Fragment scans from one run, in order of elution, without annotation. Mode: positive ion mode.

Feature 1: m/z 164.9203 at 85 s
57.036  1; 62.982  25; 77.021  2; 92.079  2; 105.003  2; 132.925  2; 147.025  6; 164.920  100

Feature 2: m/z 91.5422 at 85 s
62.982  100; 71.029  5; 72.937  5; 79.021  3; 80.034  7

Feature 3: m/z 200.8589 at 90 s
80.948  50; 82.945  100

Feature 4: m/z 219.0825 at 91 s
62.982  6; 82.945  26; 86.993  4; 90.977  8; 159.050  41; 177.061  21; 202.056  3; 219.083  100

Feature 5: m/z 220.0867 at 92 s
62.982  6; 82.945  6; 86.993  3; 90.977  1; 117.042  1; 133.037  3; 146.069  1; 159.050  11; 160.054  30; 160.084  1; 177.061  4; 178.065  16; 203.059  2; 220.086  100

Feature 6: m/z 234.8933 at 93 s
175.024  14; 176.222  10; 177.025  100; 217.130  12

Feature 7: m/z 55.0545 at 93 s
51.023  2; 53.003  15; 53.039  35; 55.055  100

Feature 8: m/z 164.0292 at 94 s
62.982  53; 120.003  100; 164.029  64

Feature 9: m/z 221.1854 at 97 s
104.107  100; 203.052  94

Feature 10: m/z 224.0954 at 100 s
61.040  50; 84.081  55; 130.086  40; 184.073  100; 197.776  28

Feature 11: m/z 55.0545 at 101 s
51.023  2; 53.003  14; 53.039  34; 55.055  100

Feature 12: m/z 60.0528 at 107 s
54.006  1; 60.053  100

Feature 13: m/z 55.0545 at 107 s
51.023  2; 53.003  16; 53.014  2; 53.039  37; 55.055  100

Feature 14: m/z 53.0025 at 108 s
53.003  100; 53.039  13

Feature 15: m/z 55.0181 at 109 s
51.023  4; 53.003  43; 53.039  100; 55.018  26

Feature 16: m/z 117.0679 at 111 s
70.065  28; 71.068  100

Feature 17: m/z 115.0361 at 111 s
55.935  13; 57.935  3; 59.049  3; 69.034  3; 70.065  100; 73.930  3; 87.044  4; 87.055  3; 87.075  5; 90.948  2; 115.039  4

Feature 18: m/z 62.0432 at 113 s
62.032  14; 62.037  74; 62.043  100

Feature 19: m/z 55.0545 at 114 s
53.003  14; 53.039  38; 55.055  100

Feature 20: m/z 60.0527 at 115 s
54.006  1; 60.053  100

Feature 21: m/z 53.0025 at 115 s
51.023  1; 53.003  100

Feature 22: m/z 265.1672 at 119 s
69.034  11; 92.078  3; 119.942  3; 122.073  100; 132.958  4; 160.953  7; 176.969  3; 188.985  5; 218.996  10; 221.011  3; 237.005  82

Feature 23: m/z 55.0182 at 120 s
51.023  4; 53.003  44; 53.039  100; 55.018  30

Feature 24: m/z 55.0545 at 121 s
53.003  18; 53.039  35; 55.055  100

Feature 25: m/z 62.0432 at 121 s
56.867  2; 62.043  100

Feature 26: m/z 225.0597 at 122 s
100.112  7; 105.963  8; 192.997  8; 205.982  7; 207.996  45; 209.031  14; 225.061  100

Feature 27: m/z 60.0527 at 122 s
59.931  1; 60.045  100; 60.053  49; 60.081  22

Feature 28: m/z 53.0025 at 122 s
50.015  1; 51.023  1; 53.003  100

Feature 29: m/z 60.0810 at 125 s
54.006  3; 60.081  100

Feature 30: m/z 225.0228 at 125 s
57.000  24; 207.033  57; 207.996  100; 209.029  60

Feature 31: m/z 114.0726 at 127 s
55.935  2; 68.049  4; 72.044  2; 72.937  100; 73.047  2; 86.071  11; 90.948  61; 91.057  8; 104.082  4; 108.958  15

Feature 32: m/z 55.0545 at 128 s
51.023  2; 53.002  14; 53.039  34; 55.055  100

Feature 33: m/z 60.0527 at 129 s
54.006  1; 60.053  100

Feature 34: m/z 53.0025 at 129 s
53.003  100; 53.039  12

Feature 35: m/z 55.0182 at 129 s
51.023  4; 53.003  39; 53.039  100; 55.018  28

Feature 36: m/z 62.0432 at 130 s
56.038  2; 58.996  3; 62.043  100

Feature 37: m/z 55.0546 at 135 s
51.023  1; 53.003  16; 53.039  34; 55.055  100

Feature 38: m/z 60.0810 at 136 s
54.006  3; 60.081  100

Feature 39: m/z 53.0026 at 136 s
53.003  100; 53.039  11

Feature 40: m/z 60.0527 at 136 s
54.006  1; 60.053  100

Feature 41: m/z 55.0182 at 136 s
51.023  3; 53.003  46; 53.039  100; 55.018  33

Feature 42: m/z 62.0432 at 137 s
51.053  2; 53.152  2; 55.107  2; 55.246  2; 62.043  100

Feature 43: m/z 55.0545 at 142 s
51.023  2; 51.943  1; 53.003  16; 53.039  34; 55.055  100

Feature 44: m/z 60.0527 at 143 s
54.006  1; 60.053  100

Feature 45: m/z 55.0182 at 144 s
51.023  5; 53.003  42; 53.039  100; 55.018  28

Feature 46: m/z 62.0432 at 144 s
61.979  4; 62.032  26; 62.037  71; 62.043  100

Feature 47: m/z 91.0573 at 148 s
55.935  2; 61.011  3; 62.990  3; 65.039  4; 72.937  100; 73.047  23; 79.021  8; 81.000  4; 91.058  85

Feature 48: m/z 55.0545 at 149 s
51.023  2; 53.003  16; 53.039  36; 55.055  100

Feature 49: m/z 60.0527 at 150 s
54.006  1; 60.053  100

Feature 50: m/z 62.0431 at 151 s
58.380  2; 62.043  100

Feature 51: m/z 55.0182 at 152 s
51.023  5; 53.003  47; 53.039  100; 55.018  34

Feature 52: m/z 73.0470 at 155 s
53.039  3; 54.042  3; 55.055  100; 56.058  89; 57.053  2; 57.058  6; 58.055  3; 58.061  17; 61.011  3; 62.990  2

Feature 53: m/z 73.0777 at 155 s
53.039  3; 54.042  3; 55.055  81; 56.058  100; 57.053  3; 57.058  7; 58.061  20

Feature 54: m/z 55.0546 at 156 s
50.015  1; 51.023  2; 53.003  17; 53.039  38; 55.055  100

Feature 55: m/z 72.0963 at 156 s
53.039  3; 55.055  100; 56.050  5; 57.058  29

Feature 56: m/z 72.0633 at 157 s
53.039  4; 55.055  100; 56.050  5; 57.058  29

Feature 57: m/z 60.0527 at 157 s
52.918  1; 54.006  1; 60.053  100

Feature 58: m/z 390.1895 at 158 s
110.910  5; 118.086  6; 192.016  5; 210.064  9; 273.113  12; 291.122  100; 309.134  18

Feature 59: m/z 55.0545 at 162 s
51.023  2; 53.003  18; 53.039  38; 55.055  100

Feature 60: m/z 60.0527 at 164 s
54.006  1; 60.053  100

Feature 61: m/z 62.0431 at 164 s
59.521  4; 62.043  100

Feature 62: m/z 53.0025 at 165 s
50.015  1; 51.023  3; 53.003  100

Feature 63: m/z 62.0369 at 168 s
54.712  4; 59.521  8; 62.037  100

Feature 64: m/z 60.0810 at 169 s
55.431  1; 60.081  100

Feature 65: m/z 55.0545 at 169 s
51.023  2; 53.002  15; 53.039  38; 55.055  100

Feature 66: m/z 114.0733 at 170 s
68.050  2; 72.081  4; 72.937  100; 73.047  4; 86.071  3; 90.948  60; 91.057  18; 108.958  16

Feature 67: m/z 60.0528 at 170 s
54.006  1; 60.053  100

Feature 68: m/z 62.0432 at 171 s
50.842  2; 54.722  3; 57.123  3; 59.521  5; 62.043  100

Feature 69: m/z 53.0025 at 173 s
50.015  1; 51.023  2; 53.003  100

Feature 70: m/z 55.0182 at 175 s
51.023  5; 53.003  46; 53.039  100; 55.018  14

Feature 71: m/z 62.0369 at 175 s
59.521  7; 62.037  100

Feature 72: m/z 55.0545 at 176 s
53.003  18; 53.039  34; 55.055  100

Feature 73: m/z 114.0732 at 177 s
68.050  3; 72.081  4; 72.937  100; 73.047  4; 86.071  3; 90.948  66; 91.057  18; 108.958  17

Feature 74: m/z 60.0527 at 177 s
60.045  100; 60.053  80; 60.081  72

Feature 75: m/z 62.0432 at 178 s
59.521  4; 62.043  100

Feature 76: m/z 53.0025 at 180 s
50.016  1; 51.023  3; 53.003  100

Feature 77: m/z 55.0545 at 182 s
51.023  2; 53.003  17; 53.039  38; 55.055  100

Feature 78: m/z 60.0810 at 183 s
54.006  1; 60.081  100

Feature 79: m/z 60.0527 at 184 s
54.006  1; 55.922  1; 60.053  100

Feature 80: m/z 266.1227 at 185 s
92.958  6; 137.047  6; 142.982  14; 156.998  39; 185.028  15; 197.029  13; 199.044  54; 241.091  100; 243.107  48; 266.124  14

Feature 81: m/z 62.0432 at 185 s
61.979  9; 62.032  17; 62.037  51; 62.043  100

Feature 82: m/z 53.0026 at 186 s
50.015  1; 51.023  2; 53.003  100

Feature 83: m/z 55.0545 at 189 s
51.023  1; 53.003  14; 53.039  40; 55.055  100

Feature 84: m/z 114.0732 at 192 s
68.050  3; 72.081  6; 72.937  100; 73.047  6; 86.060  3; 86.071  4; 90.948  60; 91.057  25; 108.958  16

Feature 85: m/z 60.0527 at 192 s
52.873  1; 54.006  1; 57.559  1; 58.536  1; 60.053  100

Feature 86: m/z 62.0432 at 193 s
54.010  3; 59.009  3; 59.450  3; 62.043  100

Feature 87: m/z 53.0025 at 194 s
50.015  1; 51.023  3; 53.003  100

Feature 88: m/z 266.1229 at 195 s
53.060  5; 53.932  5; 69.009  12; 117.853  6; 142.982  11; 156.997  32; 185.029  11; 186.944  8; 197.029  19; 199.044  52; 241.091  100; 243.107  53; 266.127  8

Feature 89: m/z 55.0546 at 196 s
51.023  1; 53.003  18; 53.039  36; 55.055  100

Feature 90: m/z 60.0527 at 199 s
60.045  89; 60.053  100; 60.081  59

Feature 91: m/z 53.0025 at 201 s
50.015  1; 51.023  3; 53.003  100

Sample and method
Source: Homo sapiens
Run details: method: LC-MS/MS positive, data-dependent MS2 setting IE1; material: serum
Study: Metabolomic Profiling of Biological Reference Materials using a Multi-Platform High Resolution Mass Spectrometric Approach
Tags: Metabolomics, Biofluid
